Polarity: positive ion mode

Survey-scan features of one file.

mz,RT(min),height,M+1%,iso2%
230.097,0.39,3.4e4,14,-
134.119,0.39,2.8e4,7,-
348.072,0.39,2.4e4,10,6
247.044,0.39,2.3e4,-,-
160.135,0.40,1.8e5,7,-
188.128,0.40,2.8e4,-,-
204.126,0.41,1.4e6,7,1
204.380,0.41,2.8e4,-,-
177.957,0.42,8.2e4,2,-
84.960,0.52,7.7e5,-,-
214.920,0.52,7.4e5,-,-
186.925,0.52,1.6e5,-,-
298.045,0.52,8.1e4,-,-
316.055,0.52,2.7e4,-,-
362.889,0.52,2.3e4,-,-
160.134,0.53,3.2e4,8,-
280.092,0.54,4.2e4,7,-
258.110,0.54,5.2e4,-,-
113.034,0.54,2.4e4,-,-
174.992,0.55,1.1e5,3,-
188.023,0.55,3.9e4,-,-
203.139,0.55,2.7e4,-,-
159.022,0.55,2.7e4,-,-
237.027,0.55,2.2e4,-,-
169.035,0.56,6.1e4,-,-
113.964,0.56,2.2e4,7,4
204.123,0.57,1.2e6,7,-
123.056,0.57,8.8e5,4,-
133.031,0.58,8.7e4,-,-
150.057,0.58,3.8e4,6,-
265.023,0.59,2.5e4,-,-
137.047,0.60,3.0e6,7,-
159.027,0.60,1.8e5,5,-
220.999,0.60,1.7e5,6,2
119.035,0.60,6.7e4,-,-
137.318,0.60,5.4e4,-,-
357.036,0.60,3.3e4,16,-
110.034,0.60,2.5e4,-,-
193.003,0.60,2.3e4,-,-
205.021,0.60,2.2e4,20,13
236.992,0.68,2.7e4,-,-
153.041,0.69,2.9e5,4,-
348.069,0.69,4.0e4,10,2
248.149,0.75,5.1e4,11,-
202.180,0.77,5.3e4,12,-
329.027,0.84,6.4e4,10,-
261.057,0.84,2.9e4,7,-
113.034,0.84,2.4e4,-,-
267.059,0.85,1.3e5,8,1
280.092,0.86,2.2e4,-,-
123.044,0.87,7.8e4,6,-
136.076,0.87,1.9e5,-,-
165.054,0.87,1.4e5,8,-
182.081,0.87,1.3e5,8,-
119.048,0.87,6.0e4,7,-
147.044,0.87,5.4e4,8,-
266.033,0.87,3.6e4,-,-
216.053,1.00,5.6e4,7,-
132.101,1.01,5.2e4,6,-
86.096,1.01,2.4e4,5,-
214.919,1.02,8.3e5,-,-
84.960,1.02,8.1e5,-,-
238.886,1.02,9.4e4,-,-
232.930,1.02,9.1e4,-,-
298.044,1.02,8.2e4,-,-
316.055,1.02,2.9e4,-,-
613.158,1.05,3.4e4,20,10
307.084,1.06,1.4e5,23,-
326.057,1.06,5.4e4,22,-
268.103,1.27,5.1e4,10,1
137.047,1.49,3.2e5,4,-
307.045,1.49,9.2e4,9,6
152.056,1.49,2.8e4,6,-
291.070,1.50,2.8e5,10,1
559.150,1.50,8.3e4,19,3
353.041,1.50,2.2e4,13,5
84.961,1.52,7.9e5,-,-
214.920,1.52,7.9e5,4,-
474.838,1.52,1.7e5,-,-
186.924,1.52,1.6e5,-,-
344.879,1.52,1.4e5,-,-
238.886,1.52,8.7e4,-,-
298.045,1.52,7.9e4,13,-
97.992,1.52,7.0e4,-,-
599.085,1.52,4.4e4,-,-
88.954,1.52,2.3e4,-,-
236.070,1.56,2.2e4,-,-
214.090,1.66,6.4e4,-,-
173.078,1.68,3.3e4,7,-
273.955,1.72,2.9e4,-,-
143.998,1.74,1.9e5,-,-
128.019,1.74,2.9e4,-,-
203.034,1.75,2.3e4,-,-
188.066,1.78,4.0e4,-,-
137.046,1.78,3.5e4,6,-
275.077,1.78,3.5e4,-,-
120.082,1.91,2.2e6,8,-
166.086,1.91,4.2e5,8,1
103.055,1.91,3.4e5,6,-
250.038,1.91,6.3e4,-,-
95.049,1.91,4.3e4,5,-
369.110,1.91,4.0e4,16,-
118.065,1.91,3.5e4,-,-
149.059,1.91,2.7e4,10,-
120.336,1.91,2.6e4,-,-
320.096,1.94,8.7e4,10,-
367.151,1.94,2.9e4,16,-
488.235,1.97,5.9e4,17,-
214.919,2.02,8.1e5,4,-
84.960,2.02,7.5e5,-,-
474.837,2.02,1.7e5,-,-
344.879,2.02,1.4e5,-,-
232.930,2.02,9.0e4,-,-
316.054,2.02,2.2e4,-,-
88.954,2.02,2.2e4,-,-
172.073,2.10,1.0e6,5,-
128.044,2.10,2.3e5,-,-
217.104,2.11,3.4e5,5,-
220.117,2.11,2.1e4,-,-
230.141,2.13,9.8e4,-,-
384.115,2.14,2.3e4,14,-
247.128,2.16,5.1e4,10,-
232.154,2.18,3.9e4,-,-
408.884,2.19,4.0e4,64,-
232.157,2.23,3.1e5,9,1
417.244,2.23,9.2e4,17,2
365.212,2.23,3.0e4,36,-
298.097,2.30,6.2e4,11,4
485.359,2.34,3.6e4,24,4
188.071,2.34,1.1e6,8,1
146.060,2.34,1.4e5,7,-
118.066,2.34,6.7e4,7,-
205.097,2.34,4.3e4,11,-
170.060,2.34,3.1e4,9,-
289.049,2.34,2.4e4,-,-
366.184,2.35,3.3e4,60,-
548.771,2.35,2.5e4,58,-
577.260,2.38,2.8e4,28,-
534.291,2.39,3.0e4,80,-
281.113,2.39,2.9e4,-,-
305.158,2.44,4.1e4,10,-
214.919,2.52,8.6e5,4,-
84.961,2.52,7.8e5,-,-
474.838,2.52,1.9e5,-,-
344.878,2.52,1.5e5,-,-
232.930,2.52,9.7e4,-,-
298.045,2.52,5.3e4,-,-
510.581,2.54,7.2e4,78,-
349.184,2.56,3.5e4,12,-
246.170,2.60,2.5e4,11,-
770.732,2.61,2.1e4,-,-
652.804,2.62,4.5e4,66,-
316.212,2.62,1.4e5,14,-
285.203,2.64,3.1e4,33,-
393.208,2.66,2.2e4,16,4
388.253,2.67,2.2e4,14,-
543.616,2.70,3.0e4,84,-
777.884,2.71,5.4e4,47,-
777.632,2.71,3.3e4,134,-
759.172,2.71,2.9e4,-,-
758.973,2.71,3.5e4,6,-
758.771,2.71,2.8e4,16,-
948.460,2.71,2.3e4,13,-
432.279,2.75,2.6e4,18,-
599.389,2.76,3.9e4,28,5
578.306,2.82,2.4e4,96,-
469.750,2.87,6.1e4,-,-
469.501,2.87,6.0e4,49,-
625.666,2.87,3.2e4,97,-
448.210,2.95,2.6e4,74,-
214.919,3.02,8.7e5,4,-
84.960,3.02,7.8e5,-,-
474.838,3.02,2.0e5,-,-
186.924,3.02,1.7e5,-,-
344.879,3.02,1.6e5,-,-
232.930,3.02,1.0e5,-,-
298.044,3.02,4.7e4,-,-
255.945,3.03,2.4e4,-,-
243.206,3.12,3.0e4,12,-
239.088,3.16,2.6e4,9,-
559.343,3.16,2.3e4,25,-
182.191,3.18,1.3e5,10,-
286.227,3.22,3.2e4,35,-
430.242,3.22,3.0e4,20,4
299.110,3.31,2.8e4,11,-
832.800,3.36,2.3e4,7,-
870.014,3.37,2.2e4,10,-
214.919,3.52,7.9e5,4,-
84.961,3.52,7.1e5,-,-
474.838,3.52,1.8e5,-,-
344.878,3.52,1.4e5,-,-
298.045,3.52,3.5e4,-,-
218.212,3.55,1.0e5,-,-
233.080,3.62,1.6e5,8,-
761.913,3.77,3.8e4,-,-
914.093,3.77,3.7e4,8,-
914.294,3.77,3.2e4,-,-
913.889,3.77,2.9e4,20,-
762.246,3.77,2.3e4,-,-
914.493,3.77,2.2e4,-,-
